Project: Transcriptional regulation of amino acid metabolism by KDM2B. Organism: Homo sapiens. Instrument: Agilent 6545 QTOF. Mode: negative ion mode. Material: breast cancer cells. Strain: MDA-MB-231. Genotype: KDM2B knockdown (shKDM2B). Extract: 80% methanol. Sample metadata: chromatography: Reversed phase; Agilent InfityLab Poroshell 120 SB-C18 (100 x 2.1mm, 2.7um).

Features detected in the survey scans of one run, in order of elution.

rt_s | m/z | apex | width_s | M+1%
531 | 270.1168 | 8.2e4 | 4 | -
532 | 566.3103 | 9.5e4 | 4 | 34
532 | 227.0918 | 4.8e4 | 4 | -
533 | 223.0191 | 1.3e5 | 127 | -
533 | 731.2901 | 5.5e4 | 5 | -
535 | 189.0176 | 6.4e4 | 32 | -
535 | 274.0609 | 3.7e4 | 71 | -
535 | 226.9943 | 1.1e5 | 6 | -
535 | 166.0136 | 3.9e4 | 6 | -
536 | 281.0454 | 3.8e4 | 11 | -
536 | 759.1813 | 3.5e4 | 4 | 41
536 | 458.1062 | 2.1e5 | 4 | 19
536 | 374.2124 | 1.0e5 | 4 | -
537 | 142.9896 | 3.9e4 | 13 | -
539 | 229.1078 | 1.5e5 | 8 | -
539 | 222.0769 | 3.8e4 | 9 | -
540 | 256.1551 | 6.1e4 | 5 | -
540 | 283.0210 | 5.4e4 | 92 | 11
540 | 238.9947 | 3.7e4 | 31 | -
540 | 274.1124 | 1.7e5 | 4 | -
541 | 642.7849 | 2.5e5 | 4 | 62
541 | 479.1971 | 1.8e5 | 5 | 24
541 | 462.1920 | 5.7e4 | 5 | 23
541 | 227.0919 | 1.5e5 | 3 | 15
541 | 173.0810 | 8.8e4 | 10 | -
542 | 235.0407 | 5.1e4 | 4 | -
543 | 231.0500 | 8.0e4 | 62 | -
543 | 372.1563 | 5.7e4 | 13 | -
544 | 237.0351 | 6.1e4 | 74 | -
544 | 315.1447 | 8.6e4 | 16 | -
544 | 387.0098 | 3.5e4 | 77 | -
545 | 142.9894 | 4.4e4 | 4 | -
545 | 697.3443 | 8.8e4 | 4 | 70
545 | 257.0054 | 5.5e4 | 51 | -
546 | 712.3100 | 8.8e4 | 4 | 81
546 | 286.9960 | 8.8e4 | 109 | -
547 | 526.7219 | 3.5e4 | 4 | 60
547 | 573.1167 | 3.0e5 | 5 | 29
548 | 173.0446 | 8.7e4 | 5 | -
548 | 616.2418 | 8.3e4 | 7 | 57
548 | 235.0223 | 4.6e4 | 12 | -
548 | 336.9936 | 4.1e4 | 35 | -
548 | 289.1014 | 1.1e5 | 4 | 18
548 | 342.2395 | 1.1e5 | 4 | 20
549 | 560.2334 | 1.4e5 | 4 | 65
549 | 478.2435 | 4.3e4 | 3 | -
549 | 185.0812 | 3.8e4 | 28 | -
550 | 176.9972 | 1.2e5 | 109 | -
550 | 231.0867 | 1.2e5 | 6 | -
550 | 1078.0463 | 9.1e4 | 4 | 99
550 | 381.0193 | 6.7e4 | 45 | -
552 | 143.0701 | 6.0e4 | 13 | -
552 | 289.1292 | 5.6e4 | 5 | -
552 | 934.1475 | 5.9e4 | 5 | 122
553 | 513.1558 | 3.3e5 | 5 | 27
553 | 462.1921 | 5.8e4 | 5 | 25
553 | 100.0753 | 4.1e4 | 4 | -
554 | 192.0481 | 1.5e5 | 6 | -
554 | 549.1687 | 3.7e4 | 4 | 28
555 | 438.1345 | 4.8e4 | 5 | 20
555 | 173.0810 | 2.0e5 | 6 | -
555 | 415.0746 | 6.1e4 | 5 | 23
555 | 401.0787 | 5.6e4 | 6 | -
555 | 335.1075 | 5.2e4 | 6 | -
555 | 256.1551 | 5.1e4 | 7 | -
556 | 779.4314 | 8.4e4 | 4 | 56
556 | 379.5880 | 7.9e4 | 5 | -
556 | 795.3182 | 7.9e4 | 5 | 75
557 | 259.1184 | 5.2e4 | 26 | -
557 | 408.1244 | 4.0e4 | 5 | -
557 | 171.1016 | 4.4e4 | 17 | -
558 | 307.0411 | 3.4e5 | 93 | 5
558 | 351.0086 | 7.8e4 | 33 | -
560 | 417.1771 | 3.6e4 | 9 | 19
561 | 724.3258 | 3.7e4 | 3 | 65
561 | 269.0055 | 6.1e4 | 192 | -
563 | 189.1122 | 1.6e5 | 4 | -
563 | 419.0895 | 9.4e4 | 7 | 19
563 | 413.1358 | 4.2e4 | 4 | -
563 | 754.8542 | 3.4e4 | 2 | 67
564 | 345.0857 | 1.1e5 | 4 | -
564 | 273.1247 | 1.0e5 | 4 | -
564 | 703.2109 | 9.0e4 | 5 | 40
564 | 243.1235 | 7.8e4 | 10 | -
564 | 659.2237 | 7.1e4 | 4 | 37
564 | 234.0453 | 6.6e4 | 3 | -
564 | 285.0164 | 5.8e4 | 4 | -
564 | 377.0974 | 4.0e4 | 3 | -
564 | 276.9918 | 3.0e5 | 147 | -
564 | 364.1884 | 2.7e5 | 4 | 19
564 | 297.1348 | 1.0e5 | 4 | 13
564 | 258.1712 | 7.6e4 | 5 | -
564 | 447.2612 | 3.5e4 | 4 | 33
565 | 479.1599 | 1.6e5 | 5 | 25
566 | 493.2675 | 5.2e4 | 5 | 26
566 | 142.9895 | 4.6e4 | 13 | -
566 | 185.0812 | 3.6e4 | 8 | -
566 | 190.0182 | 3.6e4 | 5 | -
567 | 313.0119 | 4.3e4 | 29 | -
568 | 200.1282 | 1.5e5 | 6 | -
